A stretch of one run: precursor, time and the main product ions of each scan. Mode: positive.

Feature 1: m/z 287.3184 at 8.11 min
mass                 RelativeIntensity %
285.344              45
285.230              38
280.137              6
268.201              39
249.718              18
240.174              36
239.093              31
237.115              14
224.024              46
209.118              32
207.134              52
204.923              18
204.180              32
203.177              46
186.116              34
183.065              30
182.095              24
177.128              37
175.063              78
175.018              36
173.130              76
161.134              30
157.112              43
155.001              45
145.118              48
142.016              43
141.092              34
131.092              37
129.069              38
128.058              35
119.093              39
117.075              50
107.083              31
105.071              100

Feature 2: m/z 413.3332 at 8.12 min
mass                 RelativeIntensity %
384.383              56
353.190              54
349.199              56
328.228              63
319.147              57
307.148              63
302.222              60
301.689              65
283.260              68
275.070              53
250.921              76
239.065              66
237.170              54
227.136              94
220.177              72
218.989              54
215.060              57
208.126              59
192.077              57
190.093              100
189.062              54
165.112              63
164.984              63
162.940              65
160.970              76
156.977              71
155.036              63
153.055              68
152.025              54
150.090              84
137.058              54
133.102              68
125.109              75
125.065              66
109.103              82
102.057              60

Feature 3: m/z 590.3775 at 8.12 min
mass                 RelativeIntensity %
588.402              34
588.349              64
587.384              40
587.343              48
531.353              37
530.339              76
519.403              37
507.381              42
501.381              36
479.352              36
433.259              37
426.315              37
419.137              34
416.180              34
383.252              39
378.889              36
377.269              39
365.204              40
349.218              32
336.223              61
334.175              39
325.278              32
308.154              41
284.149              33
281.140              42
280.164              49
278.137              33
277.176              100
265.099              47
237.152              36
231.140              37
223.099              45
205.092              40
193.081              37
183.100              34
177.096              36

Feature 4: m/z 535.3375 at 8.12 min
mass                 RelativeIntensity %
533.413              57
478.263              56
475.338              57
460.349              56
423.267              56
422.212              100
421.247              54
393.311              54
386.223              54
376.236              57
365.188              56
361.228              54
344.189              56
337.224              74
335.209              58
332.210              58
321.141              61
308.150              56
305.250              60
302.146              64
293.157              58
281.965              61
268.296              56
251.129              60
251.041              56
228.235              57
225.165              72
225.056              67
213.080              58
209.075              68
207.060              64
205.085              63
181.129              74
123.039              58
120.092              56
119.086              60

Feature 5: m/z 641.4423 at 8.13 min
mass                 RelativeIntensity %
641.436              100
639.418              74
639.339              25
639.277              33
638.735              22
638.428              59
625.505              25
595.247              23
586.867              24
583.314              25
569.428              29
496.276              25
480.168              26
460.789              27
439.225              25
434.885              31
428.356              24
376.318              42
373.201              22
352.271              27
338.212              22
335.220              69
332.228              27
330.265              24
327.284              25
325.269              25
302.212              24
291.126              22
278.172              22
262.190              23
250.187              27
242.128              27
209.133              26
186.124              24
185.121              27
157.107              30

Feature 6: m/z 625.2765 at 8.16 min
mass                 RelativeIntensity %
623.398              61
622.358              48
608.243              32
605.277              32
582.300              33
581.287              34
575.223              27
565.252              27
539.262              32
538.256              60
536.230              36
510.568              27
492.240              47
481.005              36
466.274              36
465.235              28
453.402              34
448.824              27
443.259              34
408.200              27
391.163              28
335.224              100
325.224              31
323.231              62
315.227              28
315.195              28
311.144              30
281.138              27
255.116              31
254.249              31
247.215              28
175.134              27
171.065              27
158.961              28
154.135              31
114.101              32

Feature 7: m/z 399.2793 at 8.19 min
mass                 RelativeIntensity %
397.292              11
368.196              10
335.144              11
334.190              10
307.047              9
289.187              9
280.134              11
271.317              8
259.169              10
227.120              16
220.180              8
214.005              12
205.199              8
205.083              11
193.195              13
191.068              11
187.977              10
185.088              10
179.104              13
171.138              13
171.067              11
171.036              11
161.099              9
159.810              8
155.057              9
154.066              10
153.054              100
151.074              11
137.095              11
136.114              12
135.052              11
126.062              8
125.061              14
109.100              10
88.919               8
66.886               13

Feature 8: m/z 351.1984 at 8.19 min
mass                 RelativeIntensity %
337.185              10
336.183              32
335.180              100
292.125              10
265.095              8
251.170              9
227.082              9
223.061              10
219.178              27
209.043              8
206.027              11
204.152              8
204.061              10
201.044              10
200.077              10
183.012              9
175.147              10
166.088              15
161.981              10
149.975              9
149.029              9
147.074              11
145.104              11
145.015              10
140.108              11
137.132              8
135.054              9
123.115              8
123.039              8
109.101              10
107.085              12
106.999              8
105.066              17
100.080              11
97.071               10
95.088               11

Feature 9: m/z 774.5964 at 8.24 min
mass                 RelativeIntensity %
719.496              7
637.301              7
621.240              7
513.221              7
473.244              7
461.358              7
447.219              7
436.297              7
422.263              25
421.257              100
419.317              6
418.297              9
418.176              7
413.100              10
403.281              7
389.268              6
379.334              7
379.199              8
377.323              10
376.316              32
375.240              6
350.897              7
350.208              7
347.291              7
342.168              6
336.230              7
335.216              8
333.128              7
323.138              7
313.205              9
301.074              10
277.230              6
245.219              6
195.108              7
195.000              7
190.996              7

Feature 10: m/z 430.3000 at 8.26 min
mass                 RelativeIntensity %
430.294              100
387.135              27
386.329              26
379.335              32
375.257              34
374.332              37
373.224              29
372.259              26
371.277              37
335.229              36
331.184              26
318.166              31
311.299              33
299.196              28
285.110              32
261.221              34
219.027              30
209.150              29
202.132              25
195.059              37
193.079              35
187.133              39
179.113              37
175.158              46
167.049              32
163.126              40
162.088              38
153.052              35
149.136              39
147.118              26
138.989              40
136.028              32
124.996              31
122.109              31
120.970              31
116.959              34

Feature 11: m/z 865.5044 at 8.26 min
mass                 RelativeIntensity %
863.655              13
863.614              16
834.485              12
702.710              14
687.796              16
665.401              13
615.426              11
594.810              12
555.267              26
554.264              19
553.256              100
517.320              19
516.332              15
511.569              14
511.137              11
506.253              11
501.236              16
493.840              12
489.339              11
485.354              13
471.403              11
459.345              12
441.376              11
425.486              11
401.310              13
385.215              11
383.143              14
377.322              13
370.234              13
301.023              11
288.912              10
222.817              11
221.147              12
135.001              11
123.937              12
113.097              12

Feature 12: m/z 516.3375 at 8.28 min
mass                 RelativeIntensity %
516.333              100
513.592              12
471.398              14
459.355              12
459.255              14
456.308              49
404.197              27
389.296              13
379.281              13
376.244              13
349.144              13
344.191              48
343.169              13
336.231              15
335.238              16
321.188              13
304.194              12
291.086              14
279.099              16
266.137              61
248.165              16
248.131              32
235.065              14
230.143              15
230.115              21
228.130              12
219.175              14
205.154              13
194.059              14
192.137              12
181.049              13
153.052              14
149.058              13
148.119              15
141.095              16
121.071              13

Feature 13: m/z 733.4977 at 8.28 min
mass                 RelativeIntensity %
480.168              15
425.289              12
423.271              15
422.259              79
421.255              100
421.186              18
420.351              12
420.251              12
419.312              29
419.276              30
419.222              12
419.179              15
418.294              29
404.870              17
401.306              12
398.194              12
377.183              12
376.905              13
376.317              12
371.189              12
350.890              12
335.219              20
306.169              13
297.168              17
289.917              13
288.923              14
263.170              12
233.181              12
227.136              16
220.101              14
184.072              15
171.065              13
135.124              18
129.056              13
115.076              13
115.004              12

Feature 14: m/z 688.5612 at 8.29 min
mass                 RelativeIntensity %
686.486              11
632.403              12
630.416              18
629.423              26
607.429              20
584.973              13
532.348              11
443.230              11
433.233              15
394.873              17
385.184              11
379.210              12
377.317              38
376.317              100
375.320              18
375.264              17
375.195              15
374.320              12
373.146              11
358.209              13
355.893              13
350.242              11
336.224              13
323.121              14
319.227              12
303.144              12
295.185              11
288.917              12
281.114              17
277.154              13
255.103              14
207.143              11
191.099              12
180.073              12
175.063              11
158.971              11

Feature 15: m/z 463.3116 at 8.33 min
mass                 RelativeIntensity %
461.327              74
461.272              46
447.160              45
445.373              57
445.318              49
444.351              57
419.268              47
401.313              47
399.366              51
398.356              45
389.366              50
374.782              47
351.182              98
341.315              49
337.297              51
333.190              51
305.125              46
304.111              82
303.022              54
261.114              46
259.085              55
257.847              70
252.193              46
247.142              61
240.156              56
237.112              52
229.195              47
223.117              45
216.144              46
213.176              46
193.084              100
175.147              44
165.051              44
163.070              46
155.095              75
109.103              86

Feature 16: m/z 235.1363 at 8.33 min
mass                 RelativeIntensity %
226.088              39
213.120              10
207.057              31
187.879              40
182.942              36
164.989              100
154.999              23
139.010              35
136.074              35
133.107              25
127.074              44
113.027              29
100.990              26

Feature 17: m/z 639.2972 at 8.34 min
mass                 RelativeIntensity %
639.294              88
607.261              73
581.232              100
579.262              81
563.195              59
554.289              53
553.281              57
552.275              99
551.257              76
534.332              58
439.187              57
424.336              58
418.294              58
383.260              68
370.199              55
365.223              54
363.236              59
332.228              68
331.227              55
322.141              55
309.277              58
307.078              64
305.177              70
293.140              55
270.999              54
254.102              53
214.147              53
205.105              64
195.147              78
195.070              69
191.966              58
167.113              58
157.104              65
139.156              70
139.076              54
123.081              68

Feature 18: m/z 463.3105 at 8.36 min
mass                 RelativeIntensity %
461.353              100
460.298              44
459.171              56
443.347              100
443.183              44
425.268              44
419.178              48
417.326              46
403.221              44
401.185              48
375.349              44
373.342              50
373.196              54
369.269              62
367.867              48
357.283              46
351.214              49
351.178              68
297.140              45
295.109              44
293.201              48
281.124              51
280.154              43
251.119              66
250.136              79
239.090              43
237.141              46
221.044              55
209.084              61
188.994              52
171.015              56
166.142              45
151.145              57
151.040              61
119.088              43
105.087              70

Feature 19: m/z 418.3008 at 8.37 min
mass                 RelativeIntensity %
416.290              92
416.258              58
415.292              59
401.309              65
399.219              51
362.239              49
361.225              49
359.253              49
358.164              68
347.161              49
333.212              55
330.243              48
326.111              62
319.246              51
315.227              56
310.135              51
309.129              63
306.164              79
305.163              69
304.153              48
281.214              49
277.180              51
255.141              54
249.111              58
240.097              62
232.091              48
231.068              72
219.101              51
206.122              48
177.094              59
161.053              54
153.057              58
150.981              51
111.081              58
109.099              61
107.049              100

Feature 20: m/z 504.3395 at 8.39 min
mass                 RelativeIntensity %
502.399              34
502.318              29
501.377              30
501.337              23
446.320              17
445.310              35
444.306              100
442.288              18
417.382              18
416.323              21
393.218              17
392.201              46
389.253              22
388.243              27
385.258              18
379.153              17
373.323              17
332.184              81
331.898              19
306.171              27
303.155              39
301.217              20
260.160              17
254.136              25
252.119              28
237.130              24
236.130              44
219.121              31
216.099              39
199.015              21
193.126              17
190.120              17
189.112              17
163.112              21
137.898              17
123.078              17

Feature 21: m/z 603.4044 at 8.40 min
mass                 RelativeIntensity %
603.398              100
601.884              16
601.485              36
601.414              36
596.247              16
569.661              16
544.369              20
543.377              37
542.383              25
542.347              22
521.323              24
490.243              18
444.185              19
423.177              16
409.271              18
351.214              19
336.274              19
313.196              18
302.205              16
274.138              56
272.157              18
269.102              16
264.052              20
251.202              16
247.127              17
239.089              24
234.127              16
227.008              15
223.099              17
206.230              19
205.137              17
200.148              18
183.022              23
135.122              16
113.059              15
109.066              17

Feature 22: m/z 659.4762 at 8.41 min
mass                 RelativeIntensity %
566.359              36
540.909              33
389.247              33
387.237              40
373.304              29
345.227              28
342.194              28
331.205              29
319.161              27
313.205              27
311.201              33
307.121              33
293.208              28
292.125              32
277.184              37
274.196              34
273.191              30
270.947              30
253.104              30
251.120              30
250.177              29
245.169              28
233.175              46
215.148              58
210.112              30
187.127              28
186.128              100
185.121              33
184.117              33
175.136              33
158.092              31
157.103              55
135.004              27
131.073              28
112.081              26
108.089              31

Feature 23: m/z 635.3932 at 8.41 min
mass                 RelativeIntensity %
633.436              43
632.412              46
602.396              37
581.383              35
575.356              46
572.338              41
565.360              37
563.245              35
552.275              100
551.299              35
535.327              40
515.332              37
506.315              37
502.203              43
430.819              38
405.242              36
395.228              36
390.207              37
375.171              47
365.139              38
357.023              35
347.127              44
337.209              38
331.214              40
301.206              64
296.245              39
296.204              42
277.174              55
277.144              35
269.115              40
267.137              37
233.111              40
223.103              38
168.017              46
115.076              46
107.084              36

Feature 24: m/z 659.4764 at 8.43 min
mass                 RelativeIntensity %
657.421              57
634.386              41
625.266              41
623.284              42
603.584              46
564.996              41
545.380              41
511.293              48
476.172              37
465.376              52
455.281              39
408.315              63
405.238              53
392.258              38
390.274              36
385.406              49
357.245              39
323.102              43
293.218              37
277.187              44
271.159              37
261.162              48
239.804              49
235.162              41
233.178              59
233.141              43
215.136              43
186.123              100
185.164              41
177.116              42
175.130              42
166.124              39
157.099              39
123.047              53
120.098              43
117.094              65

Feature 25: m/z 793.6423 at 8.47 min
mass                 RelativeIntensity %
675.480              12
659.483              12
482.529              12
469.330              16
458.327              12
415.267              12
408.353              13
408.303              29
407.292              14
406.286              28
405.340              12
405.298              14
363.298              13
362.303              21
333.114              12
319.158              12
301.219              16
279.157              12
266.174              20
251.184              47
250.178              98
249.206              13
249.169              18
248.857              12
248.163              12
237.179              12
236.162              32
222.182              20
222.125              12
221.176              100
220.160              12
184.074              41
168.076              15
164.108              12
147.077              16
136.076              27

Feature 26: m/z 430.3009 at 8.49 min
mass                 RelativeIntensity %
427.315              8
425.182              7
416.274              7
377.160              7
374.242              8
373.323              9
368.249              7
361.267              8
345.283              8
319.204              7
319.173              22
318.168              100
295.191              8
284.189              9
270.027              8
269.218              11
267.169              8
265.108              7
262.302              8
239.176              9
219.054              9
217.096              8
203.098              10
185.080              10
175.073              9
171.099              13
162.161              9
161.076              11
158.022              9
150.927              8
149.068              8
146.106              8
129.058              9
123.085              9
119.054              10
105.851              9

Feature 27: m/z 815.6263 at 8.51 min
mass                 RelativeIntensity %
693.345              15
616.350              18
560.294              14
523.349              15
520.311              12
519.318              13
517.340              15
517.306              12
516.331              21
482.198              13
477.363              13
433.246              15
432.278              22
431.296              53
430.292              100
421.357              15
409.312              15
409.186              14
399.084              17
392.168              13
384.336              14
365.181              14
347.172              13
335.271              14
329.238              12
325.170              15
323.144              15
301.175              12
292.993              13
250.187              17
221.170              15
205.160              12
191.129              13
184.131              12
169.048              15
150.092              16

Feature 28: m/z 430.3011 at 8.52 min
mass                 RelativeIntensity %
428.311              19
392.164              16
390.325              18
374.223              19
373.297              20
373.197              33
359.249              17
358.258              16
339.252              20
339.226              29
325.267              17
322.173              19
319.167              42
318.203              16
318.168              100
317.298              19
310.240              17
298.129              18
295.202              18
262.115              21
250.228              18
249.140              16
249.108              17
244.157              19
244.092              20
235.143              26
230.116              21
190.922              16
175.147              18
171.096              17
155.009              27
153.087              16
151.077              20
121.064              15
96.089               16
59.067               19

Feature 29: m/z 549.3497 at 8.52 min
mass                 RelativeIntensity %
547.395              20
547.356              27
546.367              42
505.266              26
490.329              31
489.317              96
469.292              17
438.224              19
437.217              58
434.249              31
431.356              19
381.198              22
378.232              80
378.196              19
377.188              100
376.294              21
360.220              31
355.097              21
336.271              18
323.168              19
322.167              57
307.079              21
304.159              31
282.146              17
276.197              18
276.159              48
261.153              17
235.140              18
225.122              18
211.091              20
207.140              18
191.143              18
176.076              20
137.058              20
133.103              17
111.045              19

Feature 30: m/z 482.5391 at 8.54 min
mass                 RelativeIntensity %
482.532              100
480.360              17
426.135              15
422.257              17
399.167              17
394.450              14
384.376              18
376.183              17
369.197              16
352.181              15
347.176              17
344.082              15
301.213              14
295.211              14
282.319              13
267.137              14
256.303              16
255.292              17
254.284              27
251.158              16
250.071              16
228.112              18
193.081              16
188.994              13
185.115              18
183.853              15
181.081              18
165.130              14
163.111              14
160.080              16
157.060              19
156.086              16
137.095              17
135.115              15
111.112              14
80.100               14

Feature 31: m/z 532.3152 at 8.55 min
mass                 RelativeIntensity %
532.316              53
530.440              49
530.391              53
529.410              100
529.329              57
527.418              58
515.253              86
513.227              48
507.267              51
504.418              48
497.323              58
491.314              64
405.122              57
382.061              53
377.299              48
327.227              64
318.231              65
307.208              51
289.160              49
283.174              61
275.162              68
264.956              75
237.106              51
235.132              53
221.159              55
220.943              66
213.162              51
210.090              55
198.933              62
182.092              60
181.089              53
169.090              61
165.057              57
139.156              70
134.069              48
121.064              61

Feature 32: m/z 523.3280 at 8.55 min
mass                 RelativeIntensity %
523.322              88
521.372              100
521.356              37
521.335              42
480.294              43
470.884              46
467.289              46
462.235              39
437.304              46
423.268              41
409.235              39
390.117              38
344.134              36
343.230              45
334.187              39
327.241              38
296.335              36
284.149              36
277.104              35
271.314              36
264.136              39
263.164              36
262.103              63
256.169              45
253.146              35
251.132              44
237.131              38
237.042              53
235.152              41
207.063              38
200.055              39
179.073              42
165.053              46
164.109              36
163.068              41
107.049              47

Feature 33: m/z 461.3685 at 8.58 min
mass                 RelativeIntensity %
459.347              77
459.298              41
415.284              52
406.297              42
379.161              97
376.349              50
371.338              46
366.827              52
359.220              52
353.307              43
347.235              43
344.223              52
334.196              49
306.196              45
282.063              44
278.142              67
264.128              59
263.090              59
258.023              43
251.177              54
250.143              43
233.127              52
232.141              58
229.054              45
207.826              52
201.092              44
191.198              51
191.108              86
190.124              100
189.128              48
178.102              40
169.033              60
163.900              45
135.113              44
135.006              42
124.119              40

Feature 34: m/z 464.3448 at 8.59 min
mass                 RelativeIntensity %
464.344              68
462.296              56
461.372              58
405.253              56
389.250              49
378.304              52
352.203              60
349.277              60
334.193              49
327.194              53
307.075              61
306.203              100
295.177              51
278.152              54
251.150              98
251.132              65
250.140              100
232.129              66
219.139              55
204.103              48
203.084              52
193.192              52
191.112              61
190.120              53
188.152              49
180.094              61
179.982              49
179.000              53
178.100              51
173.094              59
168.074              75
151.150              51
149.092              48
147.120              53
143.092              53
135.094              56

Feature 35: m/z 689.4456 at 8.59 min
mass                 RelativeIntensity %
687.411              40
684.906              38
630.426              66
629.742              48
629.419              77
628.392              50
619.396              37
607.432              100
568.355              42
553.259              38
506.336              39
484.341              41
452.203              39
435.300              37
409.246              43
389.238              64
379.198              41
371.229              48
353.295              46
349.177              39
344.204              37
336.176              43
331.169              39
327.231              59
321.170              39
319.200              42
318.165              45
266.113              42
251.186              37
233.173              58
194.123              37
192.142              38
179.139              42
175.128              38
157.122              41
138.111              39

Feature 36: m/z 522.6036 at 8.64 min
mass                 RelativeIntensity %
522.597              100
520.443              26
520.396              24
520.328              17
520.261              24
502.333              19
462.273              18
446.496              19
439.300              21
413.202              18
399.354              23
391.191              21
383.697              20
368.131              20
327.212              17
321.099              18
312.262              21
309.283              23
300.850              18
293.160              20
292.234              19
291.160              20
275.133              17
269.314              17
264.127              36
262.103              19
245.110              22
224.209              22
210.794              21
197.079              18
191.109              33
184.069              17
163.111              17
137.093              30
125.020              18
101.058              22

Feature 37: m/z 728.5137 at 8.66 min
mass                 RelativeIntensity %
728.507              96
726.506              52
725.482              100
725.434              62
725.125              49
663.373              51
615.168              58
595.450              54
568.274              49
557.348              78
526.823              57
443.208              68
442.270              51
431.161              52
426.179              57
423.283              90
417.335              52
416.187              71
395.307              62
389.775              58
376.313              49
375.323              55
371.222              55
368.222              64
351.110              55
349.195              77
331.220              65
329.144              57
309.161              58
283.193              70
256.156              54
244.174              94
214.139              65
205.122              61
153.057              57
133.079              54

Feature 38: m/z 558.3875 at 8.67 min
mass                 RelativeIntensity %
558.382              100
556.406              25
556.334              23
555.893              21
543.420              20
530.365              22
488.388              27
485.007              20
451.311              20
446.252              87
433.275              19
421.753              28
413.242              23
392.258              22
349.281              25
320.222              21
289.149              24
288.928              33
284.155              27
274.147              28
250.105              21
239.093              21
231.095              19
226.953              25
221.938              21
213.074              21
193.082              19
175.052              26
171.096              23
163.105              20
161.093              19
158.966              27
157.089              22
153.060              19
135.004              24
134.108              33

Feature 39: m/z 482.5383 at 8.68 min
mass                 RelativeIntensity %
464.523              100
464.320              24
421.287              22
374.870              30
341.246              22
323.159              26
310.341              27
302.682              29
275.265              21
259.280              25
258.279              74
255.289              24
254.283              75
250.180              25
241.106              30
231.094              25
220.091              23
209.118              21
209.083              21
199.065              24
198.229              27
195.106              21
194.192              23
179.115              32
173.114              25
165.053              24
135.050              25
123.085              28
123.045              32
121.097              21
117.090              30
113.137              24
111.114              40
109.101              24
98.065               24
95.098               23

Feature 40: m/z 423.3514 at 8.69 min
mass                 RelativeIntensity %
421.316              84
421.250              64
405.321              69
405.213              67
376.208              64
365.192              75
364.318              96
364.173              58
363.122              60
351.210              73
335.143              100
333.226              67
322.219              78
315.233              58
311.183              64
299.198              62
299.133              67
286.222              91
283.230              82
274.103              62
253.087              62
249.149              80
197.114              78
185.139              71
184.074              60
181.944              62
177.054              80
163.075              76
161.131              73
155.103              62
155.006              69
147.117              62
137.135              84
136.118              73
123.047              76
109.102              82

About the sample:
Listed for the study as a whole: Acropora, Porites
Mass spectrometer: maXis
Transect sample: E
Method: maXis qTOF positive mode
Extract: 70% methanol
Setting: Flint island
Material: coral or algae tissue disc
Study: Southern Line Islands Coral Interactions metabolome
